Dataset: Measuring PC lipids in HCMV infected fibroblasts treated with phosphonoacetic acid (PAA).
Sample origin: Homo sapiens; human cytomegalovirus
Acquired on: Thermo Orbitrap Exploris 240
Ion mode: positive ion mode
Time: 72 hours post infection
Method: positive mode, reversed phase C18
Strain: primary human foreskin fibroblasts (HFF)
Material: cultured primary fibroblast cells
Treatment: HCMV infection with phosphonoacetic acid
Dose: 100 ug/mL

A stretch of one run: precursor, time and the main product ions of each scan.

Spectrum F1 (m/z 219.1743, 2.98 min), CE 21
{"peaks": [[89.0597, 5], [219.1744, 100]]}

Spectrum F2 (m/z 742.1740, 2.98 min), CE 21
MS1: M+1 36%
{"peaks": [[80.9479, 43], [210.8820, 36], [226.8952, 36], [297.1382, 36], [301.9282, 41], [398.3540, 41], [512.9495, 100], [527.6210, 45], [544.9747, 59], [693.0290, 38]]}

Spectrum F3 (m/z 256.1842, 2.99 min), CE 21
{"peaks": [[88.0758, 5], [194.0091, 12], [256.1842, 100]]}

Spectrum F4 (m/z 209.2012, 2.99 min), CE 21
{"peaks": [[49.0069, 2], [50.0670, 2], [95.0851, 2], [97.9250, 2], [135.1170, 3], [149.0231, 3], [153.1274, 4], [156.2036, 2], [209.2014, 100]]}

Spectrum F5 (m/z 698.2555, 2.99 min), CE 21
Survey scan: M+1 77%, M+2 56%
{"peaks": [[105.0627, 14], [196.0216, 15], [203.0853, 100], [221.0839, 50], [225.0427, 34], [239.0941, 18], [274.9417, 19], [286.1952, 13], [295.1029, 31], [315.7087, 14], [329.1561, 15], [343.1745, 16], [369.1217, 28], [430.9165, 16], [505.7687, 16], [698.2554, 98]]}

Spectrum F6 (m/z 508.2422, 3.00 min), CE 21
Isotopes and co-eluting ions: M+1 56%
{"peaks": [[81.1098, 84], [331.1956, 100], [395.9761, 84], [401.4387, 96], [451.2556, 88]]}

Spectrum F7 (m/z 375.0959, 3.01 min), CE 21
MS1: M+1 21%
{"peaks": [[80.9478, 5], [198.0742, 4], [276.9861, 47], [291.0018, 100], [309.0135, 9], [336.3152, 4], [375.0957, 48]]}

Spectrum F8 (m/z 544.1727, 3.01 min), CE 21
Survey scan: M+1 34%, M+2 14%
{"peaks": [[65.9013, 11], [148.0214, 13], [203.0851, 100], [327.8176, 14], [357.3527, 11], [439.5285, 12], [534.7687, 15]]}

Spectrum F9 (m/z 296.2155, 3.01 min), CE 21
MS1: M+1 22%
{"peaks": [[125.1072, 28], [174.7999, 6], [207.1853, 55], [275.2172, 6], [296.2153, 100]]}

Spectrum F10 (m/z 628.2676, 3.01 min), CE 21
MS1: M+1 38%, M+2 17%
{"peaks": [[88.1123, 100], [167.8176, 100], [181.8943, 96], [328.3402, 92], [394.2534, 76], [402.2079, 79], [625.1338, 82]]}

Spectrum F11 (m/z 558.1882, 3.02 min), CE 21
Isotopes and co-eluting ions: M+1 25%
{"peaks": [[80.9478, 17], [138.1244, 17], [203.0851, 100], [224.0011, 14], [344.8655, 14], [356.6803, 14], [478.3430, 17], [530.8325, 17]]}

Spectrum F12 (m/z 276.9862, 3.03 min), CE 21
{"peaks": [[152.8863, 29], [162.0618, 25], [201.0068, 27], [202.8989, 28], [221.1168, 42], [234.1858, 48], [235.1696, 81], [262.9709, 39], [276.9864, 100]]}

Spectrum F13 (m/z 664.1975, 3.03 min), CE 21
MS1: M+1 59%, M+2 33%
{"peaks": [[247.1633, 18], [495.2652, 52], [496.2694, 29], [551.3277, 100], [552.3298, 38], [607.3870, 35], [608.3943, 42], [643.5544, 19]]}

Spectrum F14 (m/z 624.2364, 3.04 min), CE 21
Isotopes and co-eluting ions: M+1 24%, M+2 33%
{"peaks": [[200.9416, 24], [214.7912, 26], [221.0846, 72], [237.0452, 24], [239.0951, 35], [252.7866, 24], [295.1037, 49], [322.0414, 28], [369.1235, 28], [383.0370, 23], [413.3400, 23], [429.6649, 24], [482.8503, 26], [539.9728, 23], [624.2354, 100]]}

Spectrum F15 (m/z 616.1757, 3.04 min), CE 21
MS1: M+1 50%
{"peaks": [[129.8347, 4], [154.9154, 4], [203.0850, 29], [234.7833, 4], [318.0167, 4], [365.4352, 4], [450.3541, 4], [616.1764, 100]]}

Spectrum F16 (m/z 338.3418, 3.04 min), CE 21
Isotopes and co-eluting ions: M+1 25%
{"peaks": [[61.9320, 7], [67.8983, 7], [103.0786, 8], [124.0596, 7], [290.7210, 8], [338.3417, 100]]}

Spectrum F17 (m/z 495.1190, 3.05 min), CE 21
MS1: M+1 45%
{"peaks": [[102.8838, 11], [203.9627, 10], [346.8669, 13], [346.9731, 100], [348.7030, 12], [352.3846, 11], [364.9864, 15], [379.0003, 34], [393.0152, 14], [421.0466, 22]]}

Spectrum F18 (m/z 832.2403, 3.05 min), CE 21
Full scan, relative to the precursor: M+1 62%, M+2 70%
{"peaks": [[149.0450, 9], [203.0850, 33], [208.2421, 5], [221.0847, 11], [239.0943, 11], [281.0505, 8], [299.0619, 12], [355.0699, 59], [359.0277, 9], [393.9778, 5], [415.0376, 7], [429.0887, 10], [453.9587, 5], [503.1083, 7], [600.1616, 5], [832.2414, 100]]}

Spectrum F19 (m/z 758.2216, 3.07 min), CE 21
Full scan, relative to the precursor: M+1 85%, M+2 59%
{"peaks": [[149.0450, 7], [167.0554, 5], [203.0850, 15], [221.0848, 6], [225.0439, 4], [239.0950, 4], [281.0511, 15], [299.0616, 30], [341.0186, 9], [344.9763, 5], [355.0698, 15], [359.0285, 17], [415.0371, 18], [429.0887, 13], [488.5741, 3], [503.1065, 11], [534.9153, 2], [758.2217, 100]]}

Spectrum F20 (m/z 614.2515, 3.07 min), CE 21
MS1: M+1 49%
{"peaks": [[208.7533, 85], [295.3222, 100], [576.3085, 99]]}

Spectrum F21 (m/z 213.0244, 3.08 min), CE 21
{"peaks": [[99.0477, 8], [183.0138, 16], [201.0246, 100], [203.0827, 12], [213.0242, 21]]}

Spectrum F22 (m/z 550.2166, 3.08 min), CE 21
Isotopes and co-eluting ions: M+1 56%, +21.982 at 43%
{"peaks": [[62.0909, 61], [157.1989, 74], [237.7352, 72], [273.0553, 73], [550.2175, 100]]}

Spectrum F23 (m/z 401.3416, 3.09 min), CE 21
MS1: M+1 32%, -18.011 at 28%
{"peaks": [[213.0026, 27], [362.3225, 25], [364.6647, 29], [386.9631, 26], [401.3401, 100]]}

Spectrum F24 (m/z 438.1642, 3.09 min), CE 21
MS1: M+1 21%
{"peaks": [[50.7994, 83], [58.3594, 96], [76.8512, 100], [78.2724, 94], [96.1267, 91], [177.6832, 97], [191.8021, 97], [221.3347, 95], [299.8127, 98]]}

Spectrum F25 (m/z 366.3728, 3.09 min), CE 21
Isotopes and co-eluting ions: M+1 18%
{"peaks": [[55.9410, 15], [67.8865, 17], [80.9480, 25], [116.1516, 15], [120.0373, 15], [135.0957, 14], [250.8041, 18], [308.7621, 36], [366.3729, 100]]}

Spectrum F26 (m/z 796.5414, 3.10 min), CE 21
{"peaks": [[89.0596, 12], [126.0162, 11], [202.0778, 100], [203.0852, 15], [232.2681, 11], [280.2184, 10], [287.0313, 11], [295.0485, 12], [370.2731, 11], [414.4850, 13], [546.7334, 12], [625.1129, 12], [796.5383, 83]]}

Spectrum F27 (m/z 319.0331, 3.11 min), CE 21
{"peaks": [[53.0265, 16], [135.9020, 17], [154.1026, 16], [275.0075, 24], [305.0175, 100], [319.0333, 93]]}

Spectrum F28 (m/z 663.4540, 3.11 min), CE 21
{"peaks": [[96.0657, 43], [109.1035, 41], [115.8726, 52], [151.9819, 47], [194.9734, 45], [215.8575, 50], [355.1088, 48], [414.2133, 45], [419.8191, 47], [495.2668, 82], [551.3287, 100], [607.3878, 50], [663.4522, 68]]}

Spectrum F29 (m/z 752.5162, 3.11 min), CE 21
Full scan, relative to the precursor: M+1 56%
{"peaks": [[133.0860, 24], [409.1773, 11], [502.5117, 14], [752.5144, 100]]}

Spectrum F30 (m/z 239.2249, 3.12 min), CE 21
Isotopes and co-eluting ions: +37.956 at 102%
{"peaks": [[62.0261, 6], [102.1277, 100], [104.9336, 7], [126.0228, 6], [168.9071, 6], [176.0791, 6], [192.7672, 6], [239.2237, 10]]}

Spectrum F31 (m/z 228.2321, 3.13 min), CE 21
{"peaks": [[52.9896, 5], [57.9013, 5], [59.0167, 5], [65.9949, 5], [175.1487, 9], [186.0686, 4], [228.2321, 100]]}

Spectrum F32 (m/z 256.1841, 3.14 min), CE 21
{"peaks": [[194.0092, 14], [256.1843, 100]]}

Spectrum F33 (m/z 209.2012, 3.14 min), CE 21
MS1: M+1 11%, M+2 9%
{"peaks": [[60.9276, 2], [60.9666, 2], [76.9329, 2], [90.1148, 2], [126.1604, 2], [149.0234, 3], [200.8733, 2], [209.2013, 100]]}

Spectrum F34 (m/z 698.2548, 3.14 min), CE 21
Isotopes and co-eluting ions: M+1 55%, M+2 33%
{"peaks": [[146.8438, 15], [162.8028, 15], [221.0840, 28], [225.0429, 21], [239.0951, 36], [281.0503, 16], [295.1027, 21], [299.0615, 25], [369.1219, 43], [485.4351, 15], [597.1497, 14], [666.1479, 16], [698.2529, 100]]}

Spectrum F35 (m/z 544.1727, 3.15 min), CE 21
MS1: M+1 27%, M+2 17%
{"peaks": [[188.8402, 59], [346.9752, 89], [379.0017, 100], [393.0137, 68]]}

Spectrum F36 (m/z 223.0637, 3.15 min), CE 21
{"peaks": [[54.0157, 2], [86.9866, 3], [87.0389, 2], [112.9740, 2], [149.0232, 9], [207.0325, 9], [223.0636, 100]]}

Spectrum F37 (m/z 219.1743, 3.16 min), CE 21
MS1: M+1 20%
{"peaks": [[69.0748, 4], [113.0887, 4], [123.9703, 4], [219.1744, 100]]}

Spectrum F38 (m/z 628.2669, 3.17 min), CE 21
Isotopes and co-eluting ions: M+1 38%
{"peaks": [[81.9920, 75], [86.9441, 90], [88.1124, 91], [102.1279, 75], [145.0116, 84], [175.8187, 80], [212.1119, 80], [222.8986, 84], [440.0226, 100]]}

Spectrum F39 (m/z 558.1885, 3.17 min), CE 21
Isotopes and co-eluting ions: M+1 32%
{"peaks": [[132.1262, 15], [168.1174, 15], [203.0853, 100], [211.2657, 18], [236.2063, 15]]}

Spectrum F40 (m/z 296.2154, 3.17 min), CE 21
{"peaks": [[61.9041, 8], [78.0222, 7], [109.9414, 7], [125.1074, 23], [128.0913, 6], [197.8154, 8], [203.0856, 42], [207.1857, 43], [261.1746, 7], [281.0525, 7], [296.2150, 100]]}

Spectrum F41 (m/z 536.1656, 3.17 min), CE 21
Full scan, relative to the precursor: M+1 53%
{"peaks": [[141.9120, 27], [154.9361, 28], [299.0613, 68], [305.2431, 29], [415.0351, 42], [536.1655, 100]]}

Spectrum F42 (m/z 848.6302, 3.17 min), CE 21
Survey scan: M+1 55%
{"peaks": [[94.3859, 22], [100.6315, 25], [126.0859, 23], [130.5709, 25], [156.6006, 23], [379.2656, 26], [848.6320, 100]]}

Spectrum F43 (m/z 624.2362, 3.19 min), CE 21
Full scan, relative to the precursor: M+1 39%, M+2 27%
{"peaks": [[202.0664, 33], [203.0851, 100], [221.0841, 29], [239.0952, 24], [295.1027, 26], [465.9147, 16], [610.7944, 18], [624.2331, 44]]}

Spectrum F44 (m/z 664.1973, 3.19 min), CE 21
{"peaks": [[89.0597, 83], [129.9859, 62], [133.0861, 100], [175.9891, 88], [195.0294, 68], [277.2173, 94], [353.1399, 67], [551.3288, 93]]}

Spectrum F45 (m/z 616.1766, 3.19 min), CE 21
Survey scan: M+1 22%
{"peaks": [[85.9887, 4], [176.1662, 4], [196.2453, 4], [215.8972, 4], [244.9338, 5], [271.2151, 5], [311.2396, 4], [338.7834, 4], [616.1765, 100]]}

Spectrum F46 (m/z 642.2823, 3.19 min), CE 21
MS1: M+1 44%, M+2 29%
{"peaks": [[87.9489, 18], [102.9677, 17], [203.0856, 100], [207.1152, 19], [286.2095, 18], [587.5000, 19]]}

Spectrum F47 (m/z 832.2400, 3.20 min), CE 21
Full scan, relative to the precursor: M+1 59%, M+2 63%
{"peaks": [[87.9752, 5], [148.8954, 5], [201.0973, 5], [203.0852, 28], [221.0846, 12], [239.0950, 11], [281.0517, 8], [285.0103, 5], [299.0620, 20], [355.0700, 51], [359.0290, 12], [415.0364, 13], [581.7300, 6], [606.5545, 5], [810.4000, 5], [832.2398, 100]]}

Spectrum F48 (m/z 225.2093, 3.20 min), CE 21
{"peaks": [[66.8872, 14], [100.1120, 52], [102.1278, 100], [194.9479, 17]]}

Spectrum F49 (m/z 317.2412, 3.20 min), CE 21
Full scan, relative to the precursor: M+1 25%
{"peaks": [[53.9281, 86], [60.9913, 81], [93.9509, 76], [96.0482, 80], [139.0767, 81], [157.9218, 80], [169.0804, 100]]}

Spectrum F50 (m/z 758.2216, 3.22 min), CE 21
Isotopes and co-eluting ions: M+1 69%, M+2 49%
{"peaks": [[146.0909, 2], [149.0450, 9], [167.0556, 3], [203.0844, 4], [221.0838, 7], [225.0437, 3], [239.0952, 6], [247.0330, 2], [281.0516, 16], [299.0618, 30], [341.0189, 9], [355.0706, 11], [359.0287, 16], [415.0382, 13], [429.0871, 14], [503.1087, 11], [543.4498, 3], [758.2216, 100]]}

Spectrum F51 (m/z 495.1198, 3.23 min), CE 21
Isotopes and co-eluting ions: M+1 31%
{"peaks": [[60.0812, 13], [100.9448, 11], [115.1548, 13], [149.0813, 12], [184.0735, 22], [240.1163, 12], [346.9739, 100], [364.9828, 14], [378.9994, 33], [421.0476, 29], [472.0991, 13], [484.3767, 13]]}

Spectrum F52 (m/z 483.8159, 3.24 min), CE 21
{"peaks": [[75.9567, 12], [79.9404, 13], [102.9382, 15], [202.0777, 100], [215.1950, 13], [234.8433, 15], [308.3172, 13]]}

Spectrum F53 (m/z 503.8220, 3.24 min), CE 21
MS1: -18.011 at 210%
{"peaks": [[102.1066, 18], [164.9616, 14], [194.0431, 15], [202.0779, 100], [203.0847, 27], [297.7690, 15], [299.0617, 19]]}

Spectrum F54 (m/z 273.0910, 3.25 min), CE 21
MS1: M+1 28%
{"peaks": [[114.0249, 2], [273.0910, 100]]}

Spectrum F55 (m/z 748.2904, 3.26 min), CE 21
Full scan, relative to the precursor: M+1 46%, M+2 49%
{"peaks": [[102.1280, 100], [235.1828, 90], [246.8792, 59], [251.0385, 62], [391.6675, 66], [439.2476, 60], [536.4888, 59], [564.9023, 76], [689.4023, 72]]}

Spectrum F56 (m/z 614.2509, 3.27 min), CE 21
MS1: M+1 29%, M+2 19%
{"peaks": [[69.0837, 100], [190.1885, 94], [257.0451, 89], [329.2097, 96]]}

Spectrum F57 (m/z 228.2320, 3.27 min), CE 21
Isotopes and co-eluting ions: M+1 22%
{"peaks": [[113.1542, 4], [116.9046, 5], [168.1747, 5], [203.0857, 35], [228.2321, 100]]}

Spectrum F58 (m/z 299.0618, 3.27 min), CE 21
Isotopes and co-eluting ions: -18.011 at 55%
{"peaks": [[86.9678, 12], [87.9243, 11], [142.0565, 11], [203.0856, 100], [299.0613, 25]]}

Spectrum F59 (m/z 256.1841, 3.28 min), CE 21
{"peaks": [[88.0756, 6], [194.0091, 17], [256.1843, 100]]}

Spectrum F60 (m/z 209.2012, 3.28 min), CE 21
{"peaks": [[57.9018, 2], [74.9136, 2], [78.9171, 2], [135.1167, 2], [149.0232, 6], [157.8839, 2], [180.0832, 2], [209.2014, 100]]}
